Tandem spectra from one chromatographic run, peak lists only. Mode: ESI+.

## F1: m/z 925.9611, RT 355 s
#m/z,RelativeIntensity
922.009,100
153.068,40
311.199,38
855.836,36
342.919,35
844.424,35
451.949,34
226.952,34
369.251,33
881.444,32
347.151,31
528.041,31
791.403,31
161.141,31
543.971,31
151.068,30
653.527,30
417.187,29
595.307,29
719.861,29
872.395,29
634.891,28
805.945,28
277.119,27
290.185,27
320.190,27
867.565,27
884.124,27
884.373,27
535.304,26
564.328,26
798.135,26
237.146,26
315.260,26
562.203,26
647.741,26

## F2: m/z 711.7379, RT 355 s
#m/z,RelativeIntensity
598.347,100
599.351,35
600.351,12
288.157,9
213.126,7
333.178,6
490.259,6
601.359,6
510.277,6
277.182,5
593.787,5
313.277,5
617.073,5
515.313,5
179.148,5
184.128,5
383.228,5
598.432,5
398.211,5
665.422,5
193.157,5
109.066,4
355.153,4
705.317,4
175.080,4
306.168,4
365.182,4
420.261,4
501.291,4
660.453,4
591.670,4
211.135,4
290.168,4
459.677,4
276.073,4
471.294,4

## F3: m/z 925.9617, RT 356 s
#m/z,RelativeIntensity
922.010,100
923.024,27
748.761,27
924.010,26
251.120,21
637.425,21
794.826,21
432.269,21
604.322,20
509.329,20
695.238,20
789.987,20
866.310,20
531.338,18
707.437,18
718.750,18
852.968,18
882.615,17
215.097,17
387.163,17
614.337,17
894.558,17
368.819,17
371.131,17
470.072,17
535.276,16
729.432,16
133.027,16
570.831,16
135.077,15
299.960,15
340.219,15
727.257,15
426.887,15
907.596,15
893.533,14

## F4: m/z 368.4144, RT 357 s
#m/z,RelativeIntensity
327.201,100
366.138,85
293.220,79
288.932,75
317.046,70
212.223,69
327.678,69
354.350,69
172.057,68
322.004,64
352.319,64
225.189,63
242.936,63
249.043,63
265.183,63
350.220,63
229.234,61
340.711,61
366.175,61
169.097,60
308.044,59
302.160,58
226.180,56
285.913,56
308.117,56
351.289,55
165.016,54
231.107,54
219.066,53
284.115,53
304.037,53
319.303,53
328.673,53
366.362,53
343.221,51
345.214,51

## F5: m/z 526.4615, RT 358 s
#m/z,RelativeIntensity
432.273,100
433.272,19
280.224,8
142.123,8
508.224,6
523.411,6
509.218,6
388.285,6
433.163,5
224.934,5
348.251,5
232.129,5
484.180,4
204.964,4
370.878,4
261.186,4
266.165,4
488.212,4
503.360,4
512.414,4
281.234,4
433.385,4
156.133,4
157.139,4
194.076,4
222.045,4
352.256,4
488.355,4
121.059,4
373.161,4
506.223,4
124.111,4
390.883,4
400.238,4
436.125,4
105.062,4

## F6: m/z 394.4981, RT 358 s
#m/z,RelativeIntensity
392.313,100
332.682,42
235.167,42
335.176,38
188.047,37
296.120,37
317.204,37
391.737,37
347.054,37
317.041,36
167.067,35
347.937,35
170.085,34
318.208,34
364.734,34
264.092,34
309.162,32
336.062,32
143.019,31
336.132,31
347.139,31
376.196,31
131.083,30
314.077,30
352.151,30
354.204,30
371.150,30
359.180,29
105.070,28
358.140,28
376.154,28
392.175,28
310.883,27
315.669,27
182.017,27
281.181,27

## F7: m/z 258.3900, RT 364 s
#m/z,RelativeIntensity
256.298,100
256.174,52
165.100,46
157.091,37
171.971,37
97.100,36
158.927,35
62.933,34
219.216,34
170.011,32
179.965,32
247.105,32
161.125,32
197.156,32
172.110,31
208.919,31
238.090,31
151.019,30
179.139,30
209.973,30
134.943,29
163.146,29
214.918,29
96.996,28
189.972,28
220.151,28
241.272,28
188.872,27
209.077,27
236.083,27
109.105,26
135.118,26
159.136,26
164.068,25
187.153,25
211.169,25

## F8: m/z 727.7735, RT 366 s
#m/z,RelativeIntensity
419.176,100
273.148,91
207.183,84
184.122,75
624.896,70
231.060,65
138.988,64
284.128,64
300.122,64
673.902,64
698.420,60
444.513,58
650.781,58
133.981,56
249.165,56
592.851,56
724.302,56
236.102,55
614.242,55
611.946,54
709.422,54
171.067,53
392.143,53
491.303,50
680.369,50
95.084,49
361.241,47
397.187,47
684.215,47
694.448,47
242.052,46
267.104,46
401.282,46
499.327,46
600.253,46
382.167,45

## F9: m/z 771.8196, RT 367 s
#m/z,RelativeIntensity
671.920,100
423.270,95
371.199,89
741.449,84
215.056,83
223.087,78
365.015,78
498.306,78
213.111,77
303.236,77
313.274,77
361.242,77
617.774,75
297.913,73
693.926,73
634.865,70
271.152,69
692.391,69
756.621,69
648.768,67
744.025,67
327.134,66
504.767,66
533.266,66
574.121,66
611.346,66
226.953,64
431.156,64
720.388,64
739.445,64
282.902,62
430.909,62
681.798,62
710.457,62
138.086,61
171.098,61

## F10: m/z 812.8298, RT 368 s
#m/z,RelativeIntensity
810.561,100
133.086,73
222.110,73
739.105,71
770.394,70
733.468,68
158.129,67
138.075,65
536.842,65
149.091,64
607.358,64
247.203,61
211.106,59
631.155,59
665.586,59
740.052,59
809.496,59
259.161,58
291.219,58
302.115,58
434.244,58
552.216,58
652.585,58
801.888,58
809.399,58
810.497,58
591.341,57
226.944,55
387.206,55
763.402,55
491.321,54
519.565,54
569.339,54
678.757,54
707.098,54
682.604,52

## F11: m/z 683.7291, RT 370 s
#m/z,RelativeIntensity
313.268,100
574.355,88
431.494,54
451.284,50
251.170,47
477.292,46
381.205,45
515.110,45
574.258,44
662.406,43
186.085,42
127.108,42
435.218,42
468.316,42
331.162,41
663.261,41
680.435,41
165.008,40
177.100,40
190.049,40
608.196,40
569.813,39
680.099,39
163.073,38
362.229,38
468.747,38
519.369,38
665.857,38
163.150,37
259.109,37
658.192,37
145.099,36
185.122,36
221.153,36
603.059,36
539.324,35

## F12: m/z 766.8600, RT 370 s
#m/z,RelativeIntensity
466.213,100
401.230,83
600.564,76
182.196,75
704.939,75
281.097,72
469.243,68
472.343,68
616.364,68
172.086,67
764.511,64
247.199,63
173.008,61
447.462,61
748.252,61
179.075,60
568.768,60
112.991,58
165.125,58
370.203,57
513.202,57
628.238,57
544.336,56
521.271,54
623.225,54
764.126,54
208.132,53
317.233,53
353.088,53
229.116,51
322.175,51
680.789,51
737.438,51
177.052,50
443.221,50
749.509,50

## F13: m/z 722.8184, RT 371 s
#m/z,RelativeIntensity
109.099,100
461.188,69
720.512,65
142.062,64
658.311,64
254.826,63
195.117,61
477.243,61
719.918,60
541.226,59
285.237,58
565.277,57
121.097,55
226.949,55
244.090,55
661.275,55
301.133,54
414.210,54
569.790,54
133.089,53
165.095,53
719.492,53
720.452,53
223.137,52
299.216,52
582.240,51
173.098,49
506.230,49
583.576,49
105.070,48
147.081,48
226.039,48
291.238,48
580.067,48
606.799,48
655.368,48

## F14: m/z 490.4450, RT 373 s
#m/z,RelativeIntensity
202.122,100
231.148,75
160.075,40
487.346,32
288.921,31
365.148,25
431.698,25
318.179,25
267.066,21
162.026,21
318.154,21
461.329,21
487.452,21
219.125,20
413.257,20
161.080,20
168.077,20
479.380,20
150.941,19
473.157,19
149.132,19
158.966,18
230.135,18
447.181,18
448.120,18
474.457,18
184.055,18
310.192,18
347.143,17
257.977,17
425.104,17
488.423,17
189.113,17
235.125,17
374.677,17
389.190,17

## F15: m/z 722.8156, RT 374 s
#m/z,RelativeIntensity
247.203,100
499.333,100
244.953,92
705.487,90
149.103,88
267.166,88
558.072,88
135.114,83
441.289,83
719.387,83
455.199,81
393.192,80
720.356,78
315.185,75
435.232,75
479.310,75
291.233,73
331.170,73
630.765,73
422.335,71
631.075,71
451.310,70
44.928,68
255.163,68
285.112,68
215.138,66
291.189,66
720.482,64
286.990,63
659.292,63
459.241,61
577.138,61
638.324,61
173.098,59
600.102,59
609.832,59

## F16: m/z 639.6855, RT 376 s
#m/z,RelativeIntensity
591.887,100
456.319,90
199.096,86
636.462,83
553.309,81
592.391,75
424.275,69
617.348,68
241.177,66
261.170,61
243.128,60
287.235,60
503.355,60
304.136,58
494.134,57
289.114,55
343.163,55
171.085,54
394.236,54
537.344,54
554.310,54
100.109,53
630.705,53
83.935,52
271.153,52
340.725,52
143.086,51
221.141,51
366.270,51
406.276,51
134.119,49
277.177,49
301.154,49
455.818,49
521.329,49
172.075,48

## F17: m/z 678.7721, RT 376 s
#m/z,RelativeIntensity
325.249,100
662.458,65
212.165,44
661.453,35
109.099,26
664.495,26
521.267,24
260.903,24
310.171,23
626.364,23
239.188,23
255.128,23
175.111,22
335.260,22
605.309,22
635.411,22
287.135,22
296.256,22
560.746,22
184.168,21
356.834,21
185.079,20
180.976,20
366.137,20
372.250,20
593.341,20
213.159,20
226.955,20
515.260,20
206.110,19
457.937,19
324.229,19
356.244,19
410.833,19
171.059,18
219.116,18

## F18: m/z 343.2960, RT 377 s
#m/z,RelativeIntensity
301.139,100
341.209,47
302.145,31
95.873,31
304.186,30
322.679,30
276.082,29
136.110,29
212.168,29
196.038,27
297.123,27
178.094,26
230.932,26
231.008,26
269.140,26
258.159,26
225.940,25
229.001,24
145.101,24
153.127,24
324.221,24
173.139,23
229.040,23
305.124,23
130.066,23
246.109,23
228.087,22
243.090,22
254.092,22
259.132,22
173.074,22
300.132,21
327.195,21
297.367,20
323.222,20
279.871,20

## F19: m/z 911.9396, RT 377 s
#m/z,RelativeIntensity
448.233,100
792.145,100
370.176,90
203.048,83
233.142,80
251.123,80
429.162,78
871.334,78
252.167,76
503.703,76
142.095,73
535.040,73
807.531,73
908.438,73
632.304,71
837.128,71
226.948,70
186.136,68
619.272,68
695.399,68
304.214,66
339.954,66
301.135,64
361.169,64
457.289,64
746.229,64
908.030,64
576.740,63
692.945,63
909.170,63
778.594,61
195.111,59
531.313,59
879.511,47
908.495,46

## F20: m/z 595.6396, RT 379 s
#m/z,RelativeIntensity
313.270,100
317.114,79
331.280,35
175.096,34
509.262,26
510.277,26
314.274,21
301.141,21
317.199,20
362.384,20
155.073,20
464.217,19
434.919,18
312.100,18
480.525,18
202.928,17
331.167,17
237.169,17
438.149,16
218.118,16
243.124,16
292.231,16
392.867,15
214.114,15
566.875,15
127.070,14
142.059,14
184.111,14
439.308,14
509.745,14
215.093,14
241.151,14
127.032,14
495.235,14
513.250,14
99.081,13

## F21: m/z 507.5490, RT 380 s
#m/z,RelativeIntensity
301.136,100
155.064,76
142.060,75
400.186,70
113.058,69
98.974,67
200.099,65
201.166,64
259.147,64
375.065,64
424.200,64
171.063,61
474.333,61
342.350,59
164.111,58
462.341,58
127.033,57
138.065,57
421.220,57
488.760,57
505.282,57
271.155,56
487.402,56
231.092,55
241.012,54
355.233,54
175.048,51
297.057,51
317.094,51
394.743,51
459.329,51
215.087,50
356.326,50
118.098,49
166.085,49
226.948,49

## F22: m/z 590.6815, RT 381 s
#m/z,RelativeIntensity
313.270,100
317.114,93
574.388,62
573.408,54
313.213,47
155.070,41
301.139,30
575.400,28
447.233,25
322.128,25
317.254,24
335.248,24
203.013,24
163.109,23
184.111,23
331.174,23
543.356,23
177.115,23
290.255,22
165.087,22
271.092,22
312.229,22
314.213,22
370.964,22
101.059,21
234.225,21
175.095,20
222.092,20
309.154,20
342.887,20
383.338,20
78.877,19
195.113,19
221.940,19
347.160,19
349.091,19

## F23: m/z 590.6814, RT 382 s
#m/z,RelativeIntensity
313.277,100
317.113,50
177.113,44
331.287,39
453.247,29
121.066,28
251.063,26
336.259,26
556.408,26
245.251,26
265.078,26
314.129,24
588.329,24
201.071,24
301.137,24
239.231,23
314.270,23
420.447,23
133.084,23
193.049,23
243.211,23
447.251,23
541.619,23
311.121,22
312.217,22
517.977,22
573.398,22
97.100,22
106.051,22
322.036,22
335.253,22
527.362,22
571.819,22
587.353,22
91.054,21
157.102,21

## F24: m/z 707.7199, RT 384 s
#m/z,RelativeIntensity
333.163,100
425.230,71
426.228,67
305.176,46
397.232,41
398.238,35
347.221,32
195.062,29
407.215,27
334.177,22
301.146,22
181.081,20
689.402,20
639.399,19
705.476,18
186.106,18
347.076,16
449.287,16
578.285,15
160.986,15
690.432,15
269.193,15
310.247,15
380.235,15
442.149,15
571.419,15
226.952,14
288.191,14
301.191,14
251.157,14
441.292,14
598.348,14
690.393,14
325.150,14
397.268,14
467.073,13

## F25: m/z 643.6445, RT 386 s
#m/z,RelativeIntensity
497.306,100
498.310,53
641.417,49
641.325,47
640.405,42
591.887,41
603.519,37
546.144,33
499.312,32
313.278,31
311.203,29
181.060,29
228.159,28
278.894,28
326.254,28
303.065,27
409.121,27
129.054,27
212.116,27
372.101,27
592.876,27
179.089,26
515.323,26
592.387,26
439.818,26
531.773,26
197.132,25
109.128,24
207.172,24
314.274,24
456.315,24
638.821,24
502.187,24
573.239,24
100.112,23
239.237,23

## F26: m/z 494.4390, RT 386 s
#m/z,RelativeIntensity
492.264,100
491.396,78
491.277,64
330.674,58
438.030,58
137.059,56
492.397,55
156.947,48
158.965,48
273.115,47
275.046,44
105.066,43
243.215,43
202.130,42
479.358,42
184.114,41
239.234,41
313.273,41
349.687,41
435.398,41
331.192,40
353.669,40
123.113,39
422.781,39
345.236,38
451.720,38
203.181,37
225.122,37
231.141,37
291.084,37
475.393,37
483.252,37
213.137,36
298.996,36
341.262,36
450.178,36

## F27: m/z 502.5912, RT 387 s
#m/z,RelativeIntensity
485.355,100
455.815,73
486.370,73
318.200,72
460.325,69
358.143,62
431.264,62
359.055,60
360.025,60
165.085,59
233.148,59
500.287,59
304.131,58
500.431,58
275.145,56
361.211,55
379.166,55
381.180,55
401.302,55
454.410,55
209.118,54
186.126,53
302.893,53
250.921,51
392.849,51
281.869,50
325.107,50
359.210,50
500.348,50
215.091,47
263.962,47
351.352,47
463.044,47
177.132,46
289.074,46
415.187,46

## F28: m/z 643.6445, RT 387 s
#m/z,RelativeIntensity
498.308,100
497.309,81
313.272,76
640.413,72
387.127,68
641.418,45
388.125,32
127.039,30
100.108,30
499.317,28
641.320,28
475.323,26
279.130,26
185.041,23
440.160,23
190.014,22
637.399,22
110.103,21
294.181,21
304.912,21
618.664,21
194.084,21
423.321,21
363.212,20
169.048,20
171.114,20
329.170,20
481.316,20
498.434,20
166.869,19
143.069,18
187.115,18
400.219,18
564.771,18
166.119,18
215.178,18

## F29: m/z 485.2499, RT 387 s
#m/z,RelativeIntensity
447.069,100
449.064,91
483.049,59
450.063,49
451.060,22
359.209,19
448.066,19
268.125,16
188.051,13
442.187,13
134.098,12
143.025,12
308.211,12
256.184,11
189.054,11
139.009,10
389.105,10
389.016,10
138.086,10
181.021,10
200.141,10
390.124,9
121.064,9
121.101,9
165.087,9
172.120,9
121.079,9
399.073,9
168.097,9
235.063,9
411.007,9
431.718,9
180.011,9
206.992,9
244.097,8
313.872,8

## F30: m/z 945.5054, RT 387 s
#m/z,RelativeIntensity
485.041,100
483.044,92
447.068,80
449.064,42
487.036,28
484.046,26
486.043,24
448.070,23
450.067,17
451.062,14
488.039,7
425.087,5
171.020,4
452.065,4
389.108,4
219.094,4
391.103,4
207.000,3
489.030,3
392.108,3
305.166,3
550.379,3
208.987,3
220.103,3
210.998,3
158.968,3
483.182,3
796.925,3
943.429,3
242.076,3
377.258,3
131.090,3
365.201,2
491.025,2
485.126,2
446.155,2

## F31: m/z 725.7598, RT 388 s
#m/z,RelativeIntensity
612.361,100
613.375,31
723.513,28
515.309,25
614.369,25
660.334,25
485.040,24
723.394,22
598.341,22
109.026,22
273.146,22
421.190,20
303.149,20
157.097,19
314.277,19
375.232,19
263.120,18
521.317,18
614.183,18
143.081,18
201.085,18
305.211,18
311.040,18
354.219,18
470.274,18
563.183,18
247.156,17
251.161,17
302.149,17
326.900,17
571.334,17
612.311,17
181.124,17
230.162,17
265.111,17
288.932,17

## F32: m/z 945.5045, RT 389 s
#m/z,RelativeIntensity
485.041,100
447.066,94
483.042,93
449.063,51
487.035,39
486.042,28
484.045,20
448.071,17
450.066,14
206.992,8
389.108,8
451.055,7
488.042,6
208.995,5
390.116,5
452.062,5
391.111,4
425.079,3
529.073,3
166.083,3
219.092,3
428.099,3
450.236,3
655.464,3
485.301,3
943.417,3
240.031,2
317.843,2
253.148,2
271.152,2
393.775,2
447.993,2
241.075,2
334.833,2
198.775,2
243.075,2

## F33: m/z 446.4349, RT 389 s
#m/z,RelativeIntensity
205.080,100
371.724,100
249.102,96
169.071,95
356.285,95
151.109,93
294.966,91
334.320,91
311.173,87
380.954,86
84.033,84
389.177,84
429.311,84
213.064,82
426.249,82
307.945,80
265.108,79
380.084,79
394.257,79
401.178,79
404.041,79
426.277,79
273.121,77
288.884,75
413.147,75
157.102,73
310.107,73
280.101,71
444.290,71
183.124,68
240.966,66
329.109,66
367.165,66
299.202,64
277.035,63
296.921,63

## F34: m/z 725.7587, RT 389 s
#m/z,RelativeIntensity
612.360,100
613.369,66
397.236,29
215.146,28
598.354,24
723.482,23
447.058,22
440.324,20
449.063,19
485.046,19
501.299,19
408.191,19
181.121,18
312.199,18
645.380,18
432.897,17
207.134,17
191.104,17
234.146,16
639.097,16
90.976,16
225.085,16
273.145,16
396.222,16
435.268,16
723.389,16
145.097,15
234.106,15
315.025,15
188.049,15
625.398,15
640.985,15
263.126,15
375.251,15
377.277,15
451.060,15

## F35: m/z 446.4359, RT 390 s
#m/z,RelativeIntensity
283.009,100
284.309,95
276.096,93
190.066,91
294.133,91
157.087,87
249.168,87
427.350,85
191.140,84
425.341,82
414.163,80
357.191,78
405.041,78
414.228,78
301.153,76
348.779,76
288.154,73
193.990,71
276.933,71
226.952,69
255.111,69
288.935,67
393.381,67
296.167,65
361.184,65
217.038,64
365.227,64
413.390,64
443.141,64
443.330,64
365.137,62

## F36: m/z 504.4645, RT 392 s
#m/z,RelativeIntensity
379.158,100
502.356,74
272.149,68
150.130,64
127.034,63
226.952,63
236.038,62
485.364,62
369.228,58
488.300,58
427.227,57
109.068,56
430.702,56
171.059,54
240.973,54
369.193,54
466.351,54
199.123,53
359.195,53
279.811,52
465.157,52
407.255,51
481.202,51
485.205,51
346.235,49
470.330,49
270.046,48
387.225,48
501.304,48
191.173,47
300.912,47
421.195,47
421.240,47
403.070,46
466.312,46
158.114,44

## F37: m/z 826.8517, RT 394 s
#m/z,RelativeIntensity
783.474,100
161.134,90
313.276,70
226.950,67
823.462,65
119.089,62
160.089,62
238.130,55
135.042,52
604.345,52
782.468,52
317.056,51
529.307,51
713.520,51
283.157,50
349.099,50
153.980,49
410.301,49
628.787,48
297.137,47
373.234,47
585.341,47
707.427,47
350.887,45
427.088,45
434.323,45
182.119,44
291.195,44
331.228,44
429.130,44
558.842,44
811.455,44
229.152,43
333.137,43
346.113,43
515.319,43

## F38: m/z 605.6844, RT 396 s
#m/z,RelativeIntensity
603.435,100
316.231,52
139.114,51
116.046,51
443.351,49
131.085,46
248.133,46
522.402,46
534.335,46
579.294,46
600.140,46
105.071,45
411.300,44
173.089,43
187.055,43
407.689,43
457.315,42
490.773,42
512.089,42
586.510,41
603.347,40
169.009,39
397.254,39
550.499,39
211.151,38
175.069,37
299.191,37
294.273,36
487.266,36
224.095,35
474.364,35
479.056,35
602.316,25

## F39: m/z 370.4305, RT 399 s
#m/z,RelativeIntensity
352.315,100
242.120,94
345.273,77
336.299,76
337.175,76
107.084,73
359.236,72
286.697,68
335.299,65
145.104,63
302.148,63
143.081,61
247.122,61
293.093,61
317.187,61
223.152,60
257.003,60
259.286,60
336.179,60
325.243,59
145.075,57
253.785,57
293.230,57
161.126,56
281.068,56
285.260,56
149.127,55
157.102,55
197.132,55
366.240,55
200.995,54
258.271,54
213.221,52
156.136,51
288.952,51
292.916,51

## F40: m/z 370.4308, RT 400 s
#m/z,RelativeIntensity
352.325,100
129.072,97
335.286,85
159.010,80
152.060,65
215.187,63
195.122,60
330.182,55
368.306,55
235.106,54
343.747,54
123.119,52
179.176,51
342.240,51
209.129,50
321.293,50
326.727,50
156.091,49
204.061,49
287.013,49
317.127,49
281.211,48
368.254,47
190.167,46
257.216,46
107.080,45
109.097,45
138.138,45
147.111,45
143.087,44
162.132,44
183.059,44
288.918,44
292.933,44
301.195,44
339.686,44

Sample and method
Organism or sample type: Cyanobacteria
MS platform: maXis
Study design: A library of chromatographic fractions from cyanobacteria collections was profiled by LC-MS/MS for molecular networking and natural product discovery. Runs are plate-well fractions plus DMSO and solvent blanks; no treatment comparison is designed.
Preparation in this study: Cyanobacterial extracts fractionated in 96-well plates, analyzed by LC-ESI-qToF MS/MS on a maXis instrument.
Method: LC-ESI-qToF MS/MS, maXis
Study: Cyanobacteria
